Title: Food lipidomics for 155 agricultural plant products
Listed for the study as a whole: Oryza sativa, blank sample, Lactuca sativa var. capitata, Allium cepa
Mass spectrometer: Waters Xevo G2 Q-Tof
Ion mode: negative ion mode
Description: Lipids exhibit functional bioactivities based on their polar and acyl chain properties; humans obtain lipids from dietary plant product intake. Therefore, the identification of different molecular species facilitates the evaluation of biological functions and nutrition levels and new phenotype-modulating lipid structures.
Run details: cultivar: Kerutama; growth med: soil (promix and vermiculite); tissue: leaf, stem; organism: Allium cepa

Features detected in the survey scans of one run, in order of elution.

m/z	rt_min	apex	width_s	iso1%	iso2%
101.9314	8.47	2.5e2	1	-	-
697.4801	8.47	5.4e2	4	-	-
137.0360	8.47	2.5e2	1	-	-
255.8241	8.47	2.0e2	3	-	-
195.8110	8.48	6.4e2	6	-	-
937.5388	8.48	5.1e2	2	83	-
106.0402	8.48	2.2e2	4	-	-
696.4807	8.49	3.0e2	3	-	-
144.8834	8.49	7.2e2	1	-	-
324.7155	8.49	3.0e2	3	-	-
123.0569	8.49	2.5e2	3	-	-
142.8849	8.50	8.3e2	4	-	-
146.8781	8.50	2.2e2	3	-	-
672.4706	8.50	5.8e2	7	43	-
693.4607	8.50	5.8e2	2	-	-
160.8393	8.51	2.0e2	1	-	-
255.8279	8.51	3.0e2	2	-	-
1447.9439	8.51	2.3e2	4	-	-
698.4838	8.51	2.1e2	6	-	-
485.2846	8.51	1.9e2	2	-	-
758.4612	8.52	6.9e2	2	-	-
723.5018	8.52	1.9e2	2	-	-
199.8023	8.52	3.5e2	5	-	-
144.8818	8.53	4.7e2	2	-	-
670.4572	8.53	4.5e2	2	-	-
124.0467	8.53	1.9e2	5	-	-
320.7203	8.53	2.4e2	4	-	-
162.8439	8.53	2.0e2	2	-	-
231.9323	8.53	1.9e2	2	-	-
148.0512	8.53	2.7e2	1	-	-
134.8924	8.53	2.0e2	1	-	-
199.8044	8.54	2.6e2	4	-	-
696.4795	8.55	6.4e2	2	-	-
182.8312	8.55	4.6e2	2	-	-
219.8475	8.55	4.2e2	3	-	-
937.5416	8.55	4.0e2	2	-	-
150.0729	8.55	2.0e2	2	-	-
951.5299	8.55	3.3e2	3	-	-
202.9431	8.55	3.1e2	2	-	-
101.9345	8.55	2.1e2	2	-	-
128.0350	8.55	1.9e2	3	-	-
672.4785	8.56	5.4e2	1	-	-
124.0514	8.56	2.3e2	3	-	-
695.4658	8.56	8.4e2	11	-	-
159.9766	8.56	3.7e2	3	-	-
144.8805	8.57	5.8e2	1	-	-
322.7179	8.57	4.0e2	2	-	-
134.0381	8.57	3.7e2	2	-	-
182.8375	8.57	2.4e2	5	-	-
670.4535	8.58	4.1e2	3	-	-
693.4433	8.58	3.0e2	4	-	-
221.8407	8.58	2.4e2	2	-	-
123.0570	8.58	2.0e2	2	-	-
320.7154	8.58	5.3e2	3	-	-
937.5285	8.58	4.7e2	1	-	-
816.6820	8.58	3.0e2	2	-	-
255.8226	8.58	3.4e2	1	-	-
802.5603	8.58	2.6e2	4	-	-
261.9972	8.59	2.7e2	2	-	-
109.0418	8.60	8.1e2	5	-	-
938.5221	8.60	4.7e2	3	-	-
101.9312	8.60	5.0e2	1	-	-
226.8949	8.60	2.4e2	2	-	-
695.4677	8.61	6.9e2	4	-	-
159.9748	8.61	4.9e2	2	-	-
199.8080	8.61	3.0e2	2	-	-
952.5247	8.61	2.0e2	2	-	-
159.9808	8.61	2.9e2	2	-	-
939.5367	8.61	2.6e2	2	-	-
669.4552	8.61	7.7e2	6	-	-
195.8074	8.61	4.0e2	2	-	-
257.8213	8.61	2.4e2	5	-	-
148.0516	8.62	2.7e2	3	-	-
123.0538	8.63	2.4e2	3	-	-
201.9578	8.63	2.3e2	2	-	-
219.8466	8.64	5.7e2	3	-	-
120.0592	8.64	1.9e2	3	-	-
324.7209	8.64	1.9e2	2	-	-
696.4644	8.64	6.0e2	6	-	-
672.4743	8.64	5.6e2	1	-	-
871.6334	8.64	2.0e2	1	-	-
670.4629	8.65	3.5e2	2	-	-
221.8421	8.65	3.3e2	1	-	-
240.8693	8.65	2.4e2	1	-	-
938.5451	8.65	4.3e2	3	-	-
146.8771	8.65	2.4e2	3	-	-
219.9548	8.66	3.6e2	2	-	-
226.8996	8.66	1.9e2	1	-	-
199.8010	8.66	3.2e2	1	-	-
937.5253	8.66	6.2e2	2	-	-
106.0407	8.66	2.8e2	2	-	-
101.9342	8.67	3.9e2	1	-	-
697.4799	8.67	2.4e2	2	-	-
245.9501	8.67	2.0e2	3	-	-
320.7126	8.67	5.3e2	3	-	-
144.8826	8.67	4.2e2	2	-	-
199.8047	8.67	2.0e2	3	-	-
320.7175	8.68	4.7e2	4	-	-
124.0530	8.68	3.4e2	4	-	-
870.6254	8.68	3.2e2	1	-	-
134.8942	8.68	3.1e2	1	-	-
201.9596	8.68	2.3e2	3	-	-
691.4368	8.69	2.9e2	2	-	-
938.5327	8.69	3.7e2	3	-	-
670.4568	8.69	3.7e2	5	-	-
697.4752	8.69	3.2e2	4	-	-
672.4695	8.70	4.9e2	3	-	-
144.8802	8.70	4.9e2	4	-	-
951.5193	8.70	3.5e2	4	-	-
694.4562	8.70	3.6e2	2	-	-
110.0404	8.70	2.3e2	3	-	-
1449.9859	8.71	2.7e2	2	-	-
932.7937	8.71	3.0e2	3	70	-
187.9401	8.71	2.5e2	2	-	-
157.9293	8.71	2.3e2	2	-	-
221.8428	8.72	3.1e2	11	-	-
669.4561	8.72	6.1e2	2	-	-
842.5909	8.72	2.1e2	3	-	-
1447.9599	8.72	2.0e2	9	-	-
141.9404	8.73	2.3e2	2	-	-
146.8792	8.73	2.1e2	4	-	-
286.7511	8.73	2.1e2	3	-	-
938.5276	8.73	3.3e2	3	-	-
322.7183	8.73	5.2e2	4	-	-
320.7154	8.74	2.8e2	2	-	-
123.0540	8.74	2.4e2	2	-	-
197.8050	8.75	6.9e2	1	-	-
893.8261	8.75	6.2e2	3	-	-
219.8482	8.75	4.8e2	6	-	-
951.5211	8.75	5.8e2	2	42	-
870.6246	8.75	5.3e2	2	-	-
948.7747	8.75	2.3e2	4	-	-
932.7842	8.75	2.2e2	1	-	-
174.9506	8.76	2.0e2	3	-	-
320.7208	8.76	2.0e2	1	-	-
893.8417	8.77	6.7e2	4	-	-
975.8200	8.77	3.5e2	3	-	-
121.0421	8.78	2.6e2	3	-	-
842.5885	8.78	2.6e2	2	-	-
197.8109	8.80	6.8e2	4	-	-
937.5240	8.80	4.5e2	2	-	-
697.4868	8.80	2.8e2	6	-	-
146.9642	8.80	1.9e2	2	-	-
669.4515	8.80	7.1e2	9	-	-
322.7124	8.80	4.0e2	2	-	-
894.8361	8.80	1.9e2	4	-	-
793.4492	8.81	1.9e2	3	-	-
938.5400	8.81	4.0e2	6	-	-
320.7176	8.81	3.2e2	3	-	-
769.4269	8.81	2.6e2	1	-	-
955.5484	8.81	1.9e2	1	-	-
947.7897	8.82	6.1e2	3	-	-
672.4611	8.82	4.0e2	2	-	-
694.4501	8.82	3.0e2	2	-	-
134.0362	8.82	2.0e2	5	-	-
124.0529	8.82	2.5e2	1	-	-
975.8249	8.82	5.9e2	1	-	-
219.8442	8.82	5.1e2	3	-	-
802.5650	8.82	2.0e2	2	-	-
939.5406	8.83	3.0e2	3	-	-
187.9387	8.83	2.2e2	3	-	-
951.4879	8.83	2.0e2	2	-	-
673.4739	8.83	2.5e2	3	-	-
159.9759	8.83	2.2e2	4	-	-
187.9444	8.83	2.2e2	2	-	-
693.4591	8.84	4.5e2	2	-	-
123.0535	8.84	3.7e2	3	-	-
696.4661	8.84	3.6e2	3	-	-
101.9338	8.84	3.2e2	2	-	-
485.2828	8.84	2.9e2	1	-	-
670.4498	8.84	4.6e2	2	-	-
255.8175	8.86	2.2e2	2	-	-
197.8057	8.87	5.6e2	2	-	-
693.4465	8.87	4.3e2	4	-	-
946.7832	8.87	5.4e2	1	-	-
324.7161	8.87	2.2e2	2	-	-
216.9094	8.88	2.1e2	2	-	-
697.4837	8.89	4.4e2	5	-	-
219.8432	8.89	3.0e2	3	-	-
106.0408	8.90	3.8e2	3	-	-
697.4726	8.90	3.6e2	3	-	-
672.4694	8.90	6.7e2	2	-	-
221.8466	8.90	5.8e2	2	-	-
187.9415	8.90	2.3e2	2	-	-
127.0456	8.90	2.2e2	3	-	-
197.8096	8.91	6.2e2	6	-	-
123.0558	8.91	4.0e2	3	-	-
221.8411	8.92	4.4e2	3	-	-
324.7147	8.92	3.0e2	2	-	-
159.9756	8.92	1.9e2	3	-	-
124.0501	8.93	2.5e2	3	-	-
144.8817	8.93	6.5e2	4	-	-
322.7166	8.93	4.0e2	1	-	-
134.0347	8.93	2.9e2	2	-	-
148.0530	8.93	4.7e2	2	-	-
219.8454	8.93	4.2e2	1	-	-
923.8723	8.94	2.4e2	3	-	-
691.4389	8.94	2.6e2	3	-	-
923.8931	8.94	2.5e2	2	-	-
320.7108	8.95	3.5e2	3	-	-
